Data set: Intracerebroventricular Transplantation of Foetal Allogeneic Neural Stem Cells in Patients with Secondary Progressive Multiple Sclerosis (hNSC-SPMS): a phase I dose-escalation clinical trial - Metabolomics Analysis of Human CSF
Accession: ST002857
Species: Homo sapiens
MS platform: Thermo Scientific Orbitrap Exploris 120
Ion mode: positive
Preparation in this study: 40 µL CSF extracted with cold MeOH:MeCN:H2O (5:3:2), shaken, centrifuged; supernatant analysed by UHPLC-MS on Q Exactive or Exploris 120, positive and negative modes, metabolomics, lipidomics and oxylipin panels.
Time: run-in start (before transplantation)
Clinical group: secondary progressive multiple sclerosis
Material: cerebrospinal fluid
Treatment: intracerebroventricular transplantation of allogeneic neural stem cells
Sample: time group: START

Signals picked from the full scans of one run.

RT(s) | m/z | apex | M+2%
160 | 713.107 | 2.5e5 | 56
160 | 548.301 | 2.0e5 | -
160 | 784.078 | 1.8e5 | -
160 | 363.311 | 1.2e5 | -
160 | 381.341 | 9.4e4 | -
160 | 269.211 | 8.3e4 | -
160 | 817.559 | 7.8e4 | -
160 | 144.960 | 5.4e4 | -
161 | 424.363 | 6.9e5 | -
161 | 80.050 | 4.6e5 | -
161 | 782.061 | 4.1e5 | -
161 | 796.077 | 3.1e5 | -
161 | 545.080 | 2.3e5 | -
161 | 427.303 | 2.1e5 | -
161 | 809.084 | 2.0e5 | -
161 | 174.128 | 1.8e5 | -
161 | 818.568 | 1.7e5 | -
161 | 531.275 | 1.6e5 | -
161 | 540.124 | 1.6e5 | -
161 | 820.582 | 1.5e5 | -
161 | 553.257 | 1.3e5 | -
161 | 797.589 | 1.2e5 | -
161 | 213.142 | 8.1e4 | -
161 | 766.061 | 6.8e4 | -
161 | 88.112 | 6.2e4 | -
161 | 827.552 | 5.6e4 | -
161 | 695.097 | 4.7e4 | -
161 | 769.561 | 2.4e5 | -
161 | 690.141 | 1.8e5 | -
161 | 811.669 | 1.2e5 | -
161 | 655.104 | 9.6e4 | -
161 | 767.543 | 8.7e4 | -
161 | 227.955 | 8.3e4 | -
161 | 561.111 | 8.2e4 | -
161 | 764.085 | 7.9e4 | -
161 | 791.544 | 7.8e4 | -
161 | 751.573 | 7.1e4 | -
161 | 942.541 | 5.2e4 | -
161 | 171.943 | 4.9e5 | -
161 | 135.003 | 4.3e5 | -
161 | 380.337 | 3.8e5 | -
161 | 173.941 | 1.7e5 | -
161 | 813.621 | 1.3e5 | -
161 | 772.586 | 1.2e5 | -
161 | 796.622 | 1.1e5 | -
161 | 270.978 | 9.5e4 | -
161 | 746.607 | 8.6e4 | -
161 | 141.959 | 8.1e4 | -
161 | 770.606 | 7.9e4 | -
161 | 313.114 | 7.3e5 | -
161 | 336.130 | 7.2e5 | -
161 | 762.592 | 3.6e5 | -
161 | 322.078 | 3.3e5 | -
161 | 281.051 | 3.2e5 | -
161 | 316.092 | 2.2e5 | -
161 | 300.061 | 1.7e5 | -
161 | 317.090 | 1.5e5 | -
161 | 851.558 | 1.2e5 | -
161 | 337.129 | 1.1e5 | -
161 | 427.246 | 1.0e5 | -
161 | 314.113 | 9.7e4 | -
161 | 338.127 | 9.0e4 | -
161 | 264.090 | 7.7e4 | -
161 | 765.558 | 7.1e4 | -
161 | 282.051 | 7.1e4 | -
161 | 734.569 | 6.8e4 | -
161 | 115.073 | 6.3e4 | -
161 | 132.102 | 6.3e4 | -
161 | 842.069 | 6.2e4 | -
161 | 338.109 | 5.2e4 | -
161 | 798.599 | 5.1e4 | -
161 | 819.607 | 5.0e4 | -
162 | 795.069 | 4.5e5 | -
162 | 341.266 | 3.7e5 | -
162 | 102.128 | 3.3e5 | -
162 | 792.552 | 3.2e5 | -
162 | 770.568 | 2.6e5 | -
162 | 783.069 | 2.5e5 | -
162 | 796.582 | 2.3e5 | -
162 | 130.159 | 1.6e5 | -
162 | 820.077 | 1.4e5 | -
162 | 69.045 | 1.2e5 | -
162 | 753.054 | 1.2e5 | -
162 | 171.149 | 1.1e5 | -
162 | 301.058 | 9.3e4 | -
162 | 840.560 | 7.4e4 | -
162 | 116.071 | 6.4e4 | -
162 | 896.542 | 6.2e4 | -
162 | 837.619 | 5.9e4 | -
162 | 335.096 | 5.4e4 | -
162 | 816.054 | 5.0e4 | -
162 | 391.109 | 4.8e4 | -
162 | 283.048 | 4.7e4 | -
162 | 343.286 | 3.8e5 | -
162 | 808.077 | 2.9e5 | -
162 | 806.061 | 2.2e5 | -
162 | 523.098 | 8.6e4 | -
162 | 767.069 | 7.6e4 | -
162 | 799.576 | 6.2e4 | -
162 | 862.554 | 5.6e4 | -
